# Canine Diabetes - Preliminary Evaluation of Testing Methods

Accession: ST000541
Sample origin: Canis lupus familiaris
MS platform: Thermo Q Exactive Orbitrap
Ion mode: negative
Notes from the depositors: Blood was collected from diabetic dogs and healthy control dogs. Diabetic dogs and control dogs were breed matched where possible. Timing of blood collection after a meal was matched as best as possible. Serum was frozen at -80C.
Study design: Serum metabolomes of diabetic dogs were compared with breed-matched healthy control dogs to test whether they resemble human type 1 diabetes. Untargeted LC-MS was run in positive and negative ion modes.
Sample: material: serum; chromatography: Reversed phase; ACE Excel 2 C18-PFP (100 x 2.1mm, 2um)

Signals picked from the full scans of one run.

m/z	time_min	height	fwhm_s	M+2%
202.0733	16.33	1.1e5	3	-
189.0780	16.33	1.1e5	3	-
108.0566	16.33	1.0e5	3	-
173.0830	16.33	1.0e5	3	-
160.0516	16.33	9.6e4	3	-
141.0207	16.33	9.2e4	2	-
146.0361	16.33	9.1e4	3	-
173.0467	16.33	8.9e4	3	-
225.0890	16.33	8.9e4	3	-
174.0784	16.33	8.6e4	1	-
188.0577	16.33	8.6e4	2	-
200.0939	16.33	8.3e4	2	-
213.0893	16.33	7.3e4	3	-
122.0360	16.34	5.5e5	4	-
132.0567	16.34	5.2e5	3	-
136.0515	16.34	4.6e5	4	-
163.0625	16.34	4.3e5	4	-
157.0518	16.34	4.2e5	3	-
124.0516	16.34	3.6e5	13	-
133.0519	16.34	3.5e5	4	-
148.0516	16.34	3.3e5	3	-
121.0519	16.34	3.1e5	3	-
171.0675	16.34	2.5e5	3	-
186.0784	16.34	2.2e5	3	-
123.0564	16.34	1.8e5	4	-
150.0671	16.34	1.6e5	3	-
158.0471	16.34	1.3e5	13	-
135.0677	16.34	1.1e5	3	-
162.0673	16.34	1.1e5	3	-
160.0628	16.34	1.0e5	3	-
196.0627	16.34	7.9e4	3	-
146.0723	16.34	7.8e4	3	-
135.0311	16.34	7.7e4	4	-
140.0467	16.34	7.5e4	4	-
133.0407	16.34	7.3e4	4	-
99.9254	16.34	3.1e5	6	-
134.0724	16.35	1.6e5	3	-
125.8999	16.35	1.5e5	54	-
121.0406	16.35	1.3e5	3	-
198.0784	16.35	1.2e5	3	-
123.9019	16.36	2.2e5	75	-
184.0628	16.36	1.4e5	3	-
194.9735	16.36	9.6e4	5	-
210.0783	16.36	7.6e4	3	-
182.0472	16.36	7.4e4	3	-
190.0733	16.36	7.1e4	4	-
116.9612	16.36	1.6e5	7	-
117.0602	16.36	7.6e4	3	-
118.9233	16.41	9.5e4	2	-
99.9253	16.41	2.9e5	2	-
99.9253	16.44	2.9e5	1	-
90.0094	16.45	3.9e5	2	-
104.0252	16.45	2.3e5	5	-
80.0249	16.46	9.2e4	9	-
93.0092	16.46	8.2e4	2	-
82.0405	16.46	7.4e4	27	-
329.2488	16.47	1.2e5	3	-
170.0473	16.48	8.5e4	1	-
132.0204	16.48	7.4e4	1	-
147.0311	16.48	7.0e4	1	-
99.9253	16.49	2.9e5	3	-
116.9632	16.49	1.5e5	4	-
203.9391	16.50	1.0e5	22	-
141.0207	16.52	1.3e5	1	-
99.9253	16.52	2.8e5	1	-
112.9988	16.55	8.1e4	3	-
120.0566	16.57	5.0e5	3	-
132.0567	16.57	3.4e5	1	-
117.0204	16.57	3.0e5	3	-
186.0784	16.57	1.6e5	1	-
172.0628	16.57	1.4e5	2	-
150.0671	16.57	1.1e5	1	-
158.0471	16.57	1.1e5	4	-
184.0629	16.57	1.0e5	1	-
121.0406	16.57	9.9e4	1	-
198.0783	16.57	9.1e4	1	-
194.9736	16.57	9.0e4	1	-
141.0207	16.57	8.5e4	1	-
144.0566	16.57	8.2e4	4	-
196.0627	16.57	7.9e4	1	-
162.0673	16.57	7.6e4	1	-
132.0204	16.57	7.0e4	1	-
98.9389	16.58	2.2e5	5	-
99.9253	16.58	3.0e5	4	-
99.9253	16.63	3.0e5	3	-
882.6212	16.64	1.1e5	134	-
99.9253	16.66	3.1e5	1	-
313.0783	16.68	3.1e5	3	14
655.1587	16.68	1.0e5	3	49
98.9389	16.69	2.6e5	8	-
116.9621	16.70	1.6e5	17	-
117.0600	16.70	8.0e4	4	-
116.7950	16.70	7.2e4	4	-
90.0093	16.72	8.5e4	2	-
286.8409	16.73	9.8e4	40	-
256.8461	16.73	4.1e5	139	-
116.8950	16.75	1.7e5	27	-
902.5222	16.76	1.7e5	139	-
174.8633	16.76	1.2e5	48	-
218.8532	16.77	4.2e5	142	-
